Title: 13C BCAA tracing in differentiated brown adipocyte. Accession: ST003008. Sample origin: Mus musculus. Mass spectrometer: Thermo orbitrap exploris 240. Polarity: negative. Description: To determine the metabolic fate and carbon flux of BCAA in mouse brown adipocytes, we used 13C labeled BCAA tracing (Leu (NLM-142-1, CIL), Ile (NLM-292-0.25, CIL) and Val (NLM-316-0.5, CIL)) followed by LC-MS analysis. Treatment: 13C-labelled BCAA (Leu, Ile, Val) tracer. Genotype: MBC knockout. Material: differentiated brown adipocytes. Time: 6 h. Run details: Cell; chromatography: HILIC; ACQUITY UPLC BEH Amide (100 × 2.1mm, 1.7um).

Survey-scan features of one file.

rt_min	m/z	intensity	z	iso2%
7.22	215.0173	6.8e4	-	-
7.24	308.9922	8.7e5	1	9
7.24	274.0254	8.0e5	1	58
7.24	235.9917	3.7e5	1	22
7.24	71.0138	3.5e5	1	-
7.24	313.9692	2.8e5	-	-
7.24	331.9479	2.2e5	1	-
7.24	72.9931	2.2e5	-	-
7.24	443.0529	2.1e5	-	-
7.24	232.9395	2.1e5	-	-
7.24	464.0510	1.6e5	1	-
7.24	310.0158	1.6e5	1	-
7.24	386.9688	1.4e5	-	-
7.24	279.0350	1.3e5	-	-
7.24	327.0018	1.1e5	-	-
7.24	465.0350	1.1e5	-	-
7.24	278.0320	9.6e4	-	-
7.24	315.9645	9.2e4	-	-
7.24	231.9556	8.4e4	-	-
7.24	392.9421	8.3e4	-	-
7.24	486.0330	8.3e4	-	-
7.24	316.9624	7.9e4	-	-
7.24	331.9977	7.8e4	-	-
7.24	304.0078	6.9e4	-	-
7.24	321.0638	6.7e4	-	-
7.24	444.0368	6.7e4	-	-
7.25	112.9856	7.3e5	-	-
7.25	309.0318	4.4e5	1	8
7.25	214.0333	4.0e5	1	-
7.25	442.0691	3.8e5	1	16
7.25	331.0137	2.6e5	1	-
7.25	154.0122	2.6e5	-	-
7.25	619.0705	1.6e5	-	-
7.25	135.0403	1.1e5	-	-
7.25	303.0238	1.0e5	-	-
7.25	641.0527	7.9e4	-	-
7.25	357.0119	6.9e4	-	-
7.25	325.0057	6.3e4	-	-
7.26	179.0561	4.8e5	-	-
7.26	316.0611	9.0e4	-	-
7.26	346.9869	7.3e4	-	-
7.26	312.0017	6.9e4	-	-
7.26	215.9368	6.7e4	-	-
7.28	217.0078	4.3e5	1	-
7.28	133.0179	2.5e5	-	-
7.28	318.0185	2.0e5	1	-
7.28	179.0381	1.4e5	-	-
7.28	133.0201	1.3e5	-	-
7.28	203.0310	1.3e5	-	-
7.28	251.9893	1.2e5	-	-
7.28	229.9983	8.6e4	-	-
7.28	247.9711	7.1e4	-	-
7.29	236.0153	6.3e5	1	-
7.29	161.0455	2.6e5	-	-
7.31	101.0244	4.3e5	-	-
7.32	273.0382	5.9e5	-	-
7.32	412.0683	3.7e5	-	-
7.32	486.0433	1.6e5	-	-
7.32	146.9659	1.4e5	-	-
7.32	825.1449	9.3e4	-	-
7.32	400.0211	7.0e4	-	-
7.35	305.0233	1.1e5	1	-
7.35	181.0094	8.6e4	-	-
7.36	88.9880	2.7e5	-	-
7.36	263.0126	9.1e4	-	-
7.37	112.9856	6.8e5	-	-
7.37	272.0542	2.3e5	-	-
7.37	386.0330	2.0e5	-	-
7.37	226.9963	1.2e5	-	-
7.37	198.0173	1.1e5	-	-
7.39	146.9660	2.2e5	-	-
7.39	143.9914	6.8e4	-	-
7.40	542.0809	2.1e5	1	-
7.40	299.0063	1.0e5	-	-
7.40	564.0628	6.7e4	-	-
7.42	223.0200	2.0e5	-	-
7.42	246.9812	1.4e5	-	-
7.43	534.0972	1.7e5	-	-
7.43	258.0468	9.7e4	-	-
7.44	175.0360	5.1e5	-	-
7.44	308.0560	2.3e5	-	-
7.44	258.0385	1.5e5	-	-
7.46	238.8701	1.3e5	-	-
7.46	234.8722	1.3e5	-	-
7.46	272.0890	9.6e4	-	-
7.46	242.8728	8.0e4	-	-
7.47	343.0688	7.4e5	1	8
7.47	425.0722	1.8e5	-	-
7.47	374.0660	1.8e5	-	-
7.47	237.8712	1.3e5	-	-
7.47	365.0508	1.2e5	-	-
7.47	236.8705	7.5e4	-	-
7.48	353.0768	5.5e5	1	7
7.50	304.1152	1.5e5	-	-
7.50	375.0588	1.2e5	1	-
7.50	403.5553	9.6e4	-	-
7.50	399.0460	9.2e4	-	-
7.50	239.8715	8.4e4	-	-
7.51	110.9853	5.2e5	-	-
7.51	240.8708	2.1e5	-	-
7.51	192.9883	1.3e5	-	-
7.51	243.0987	7.8e4	-	-
7.51	274.9916	7.4e4	-	-
7.53	78.9590	1.9e5	-	-
7.54	235.9536	8.7e5	-	-
7.54	278.0006	2.4e5	-	-
7.54	482.1450	1.8e5	-	-
7.54	236.9531	1.5e5	1	-
7.54	196.9943	9.8e4	-	-
7.55	313.9311	3.7e5	1	9
7.55	116.9286	2.4e5	-	-
7.55	440.1323	1.9e5	1	-
7.55	225.0994	1.4e5	-	-
7.55	208.9346	1.3e5	-	-
7.55	173.9575	8.3e4	-	-
7.55	232.9247	7.1e4	-	-
7.55	219.5626	6.5e4	-	-
7.57	172.9579	8.2e5	-	-
7.57	154.0622	2.1e5	-	-
7.57	232.9791	1.4e5	-	-
7.57	154.9474	1.1e5	-	-
7.57	283.0287	1.0e5	-	-
7.58	188.0200	8.7e4	-	-
7.60	112.9856	6.0e5	-	-
7.60	272.8833	3.2e5	-	-
7.61	88.9880	6.9e5	-	-
7.61	236.9880	6.7e5	-	-
7.61	563.1238	5.9e5	1	17
7.61	537.0969	3.6e5	-	-
7.61	85.0295	3.5e5	-	-
7.61	111.0088	3.5e5	-	-
7.61	312.8558	3.1e5	-	-
7.61	130.0227	2.9e5	-	-
7.61	200.9452	2.5e5	-	-
7.61	309.8561	2.0e5	-	-
7.61	310.8550	1.9e5	-	-
7.61	306.8571	1.7e5	-	-
7.61	356.8813	1.5e5	-	-
7.61	428.0586	1.3e5	-	-
7.61	282.9483	1.1e5	-	-
7.61	585.1058	1.0e5	-	-
7.61	314.8578	1.0e5	-	-
7.61	308.8554	9.8e4	-	-
7.61	189.0310	9.7e4	-	-
7.61	260.8733	9.2e4	-	-
7.61	311.8563	8.6e4	-	-
7.61	112.0122	8.2e4	-	-
7.61	86.0328	7.8e4	-	-
7.62	187.0249	7.1e5	-	-
7.62	444.0231	4.4e5	-	-
7.62	238.8915	1.7e5	-	-
7.62	429.0581	1.6e5	-	-
7.62	661.0914	1.5e5	-	-
7.62	178.9632	1.1e5	-	-
7.62	466.0051	9.0e4	-	-
7.62	281.0583	7.7e4	-	-
7.62	563.9726	7.4e4	-	-
7.62	318.8270	6.4e4	-	-
7.64	314.8770	8.2e5	-	-
7.64	336.8590	5.3e5	-	-
7.64	119.0350	4.6e5	-	-
7.64	292.8952	2.7e5	-	-
7.64	88.0404	2.4e5	-	-
7.64	97.9595	2.2e5	-	-
7.64	98.9643	2.1e5	-	-
7.64	456.8080	2.0e5	-	-
7.64	218.9052	1.9e5	-	-
7.64	232.8834	1.7e5	-	-
7.64	203.0742	8.4e4	-	-
7.64	190.9486	8.3e4	-	-
7.65	704.0421	8.7e5	-	-
7.65	302.5337	3.3e5	-	-
7.65	726.0242	2.1e5	-	-
7.65	175.9370	1.5e5	-	-
7.65	300.0396	1.0e5	-	-
7.65	330.8924	1.0e5	-	-
7.65	253.9141	9.9e4	-	-
7.67	155.0018	9.5e5	-	-
7.67	145.0417	8.2e5	-	-
7.67	251.9586	7.3e5	-	-
7.67	189.0316	6.2e5	-	-
7.67	252.9426	4.1e5	-	-
7.67	270.9255	3.5e5	1	-
7.67	121.0885	3.0e5	-	-
7.67	101.0518	2.6e5	-	-
7.67	628.0566	2.4e5	1	18
7.67	143.0350	2.3e5	-	-
7.67	127.0312	2.2e5	-	-
7.67	328.9408	2.0e5	-	-
7.67	290.9559	1.6e5	-	-
7.67	496.0740	1.2e5	1	-
7.67	279.9536	1.2e5	-	-
7.67	402.0280	1.0e5	-	-
7.67	254.9113	9.9e4	-	-
7.67	748.0060	9.4e4	-	-
7.67	193.0450	9.2e4	-	-
7.67	312.9726	7.6e4	-	-
7.68	270.9318	5.3e5	-	-
7.68	261.0018	4.8e5	-	-
7.68	305.0281	3.4e5	-	-
